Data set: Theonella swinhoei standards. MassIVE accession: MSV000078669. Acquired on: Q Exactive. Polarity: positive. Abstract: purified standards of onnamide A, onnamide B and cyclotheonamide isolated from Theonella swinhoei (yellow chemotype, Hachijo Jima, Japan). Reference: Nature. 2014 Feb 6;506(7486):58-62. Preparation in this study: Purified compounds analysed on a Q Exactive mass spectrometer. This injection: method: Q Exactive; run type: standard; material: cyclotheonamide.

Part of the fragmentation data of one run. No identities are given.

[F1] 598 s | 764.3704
low abundance: [746.354, 734.349, 715.319, 714.333]
less abundant: [733.347]
abundant: [764.371, 732.344]

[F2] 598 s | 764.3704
low abundance: [746.360, 735.359, 715.325, 714.338]
less abundant: [734.350]
abundant: [764.370, 733.347, 732.344]

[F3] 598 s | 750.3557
low abundance: [734.350, 731.330, 715.332, 714.337, 697.308]
less abundant: [733.347]
abundant: [750.355, 732.344]

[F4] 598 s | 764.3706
low abundance: [747.360, 746.360, 735.353, 716.326, 715.324, 714.337]
less abundant: [734.350]
abundant: [764.370, 733.347, 732.344]

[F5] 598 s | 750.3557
low abundance: [734.349, 715.326, 714.331, 698.304]
abundant: [750.354, 733.347, 732.344]

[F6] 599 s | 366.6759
low abundance: [366.676, 358.673, 353.179, 352.678, 344.168, 343.673, 310.156, 263.131, 249.134, 173.059]
less abundant: [190.086, 107.049]
abundant: [358.172, 357.671]

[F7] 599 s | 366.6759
low abundance: [366.677, 358.673, 353.181, 352.678, 344.170, 343.673, 263.132, 249.134, 173.059, 70.066]
less abundant: [358.172, 190.086, 107.049]
abundant: [357.671]

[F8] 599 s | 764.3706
low abundance: [747.364, 746.364, 734.349, 715.321, 714.335]
less abundant: [733.347]
abundant: [764.371, 732.344]

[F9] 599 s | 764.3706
low abundance: [746.358, 715.322]
less abundant: [734.350]
abundant: [764.370, 733.347, 732.344]

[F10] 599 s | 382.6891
low abundance: [366.676, 365.180, 358.674, 353.180, 352.678, 343.673, 249.134, 173.059, 70.066]
less abundant: [364.678, 358.172, 190.086, 107.049]
abundant: [357.671]

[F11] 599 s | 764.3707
low abundance: [747.361, 746.354, 735.354, 716.328, 715.327, 714.337, 697.302]
less abundant: [734.350]
abundant: [764.370, 733.347, 732.344]

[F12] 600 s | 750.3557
low abundance: [734.349, 716.328, 715.328, 714.332]
abundant: [750.354, 733.347, 732.344]

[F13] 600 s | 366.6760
low abundance: [366.676, 358.673, 353.180, 352.679, 344.168, 343.672, 310.155, 263.132, 249.134, 173.060]
less abundant: [358.172, 190.086, 107.049]
abundant: [357.670]

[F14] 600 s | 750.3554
low abundance: [715.328, 714.334, 271.050]
less abundant: [733.345, 70.066]
abundant: [732.345]

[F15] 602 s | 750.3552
low abundance: [715.327, 616.766, 492.459, 389.719, 387.369, 313.891, 262.893, 227.896, 212.139, 133.840, 107.024]
less abundant: [733.350, 70.066]
abundant: [732.344]

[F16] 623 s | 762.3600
low abundance: [715.310, 714.333, 713.317, 712.320, 696.293, 695.294, 685.305, 365.193, 269.161, 188.070]
less abundant: [762.355]
abundant: [732.344, 731.331, 730.329]

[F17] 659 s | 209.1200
low abundance: [169.081, 150.066, 145.101, 143.996, 125.986, 121.101, 109.065, 102.971, 87.044, 84.960, 81.070, 81.034, 67.055]
abundant: [168.076]

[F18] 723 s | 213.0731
low abundance: [211.144, 169.080, 130.060, 95.086, 88.076]
abundant: [213.073]

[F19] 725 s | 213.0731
low abundance: [121.101, 119.086, 95.086, 88.076, 81.070]
abundant: [213.073]

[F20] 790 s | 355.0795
low abundance: [353.229, 302.220, 301.216, 231.125, 230.139, 85.012, 78.920, 71.086, 59.061]
less abundant: [355.080, 198.964]
abundant: [242.954]

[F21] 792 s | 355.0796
low abundance: [353.228, 301.215, 243.957, 230.138, 121.101, 95.086, 59.061]
less abundant: [355.078, 198.965]
abundant: [242.954]

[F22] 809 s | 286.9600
low abundance: [286.957, 186.992, 124.087, 113.096, 95.086, 69.071]
less abundant: [224.966, 222.968, 162.973, 64.997]
abundant: [160.976, 125.000, 98.985, 63.000]

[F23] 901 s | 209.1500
low abundance: [169.081, 166.097, 165.113, 150.066, 149.071, 124.087, 89.060, 87.044]
abundant: [209.153, 168.076]

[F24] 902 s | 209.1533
low abundance: [193.121, 169.080, 166.097, 165.113, 153.090, 149.071, 124.087, 89.060, 87.044]
less abundant: [150.066]
abundant: [209.153, 168.076]

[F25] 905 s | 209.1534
low abundance: [193.122, 169.080, 87.045, 57.071]
less abundant: [150.066]
abundant: [209.153, 168.076]

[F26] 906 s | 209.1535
low abundance: [193.122, 169.081, 166.097, 87.045]
less abundant: [150.066]
abundant: [209.153, 168.076]

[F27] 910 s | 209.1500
low abundance: [169.081, 150.066, 149.071, 124.087, 87.045]
abundant: [209.153, 168.076]

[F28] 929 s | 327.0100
low abundance: [285.298, 176.989, 116.995]
less abundant: [284.294, 174.992]
abundant: [98.985]

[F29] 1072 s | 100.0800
low abundance: [69.034, 60.045, 58.029]
abundant: [59.061]

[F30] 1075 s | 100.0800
low abundance: [69.034, 60.045, 58.029]
abundant: [59.061]
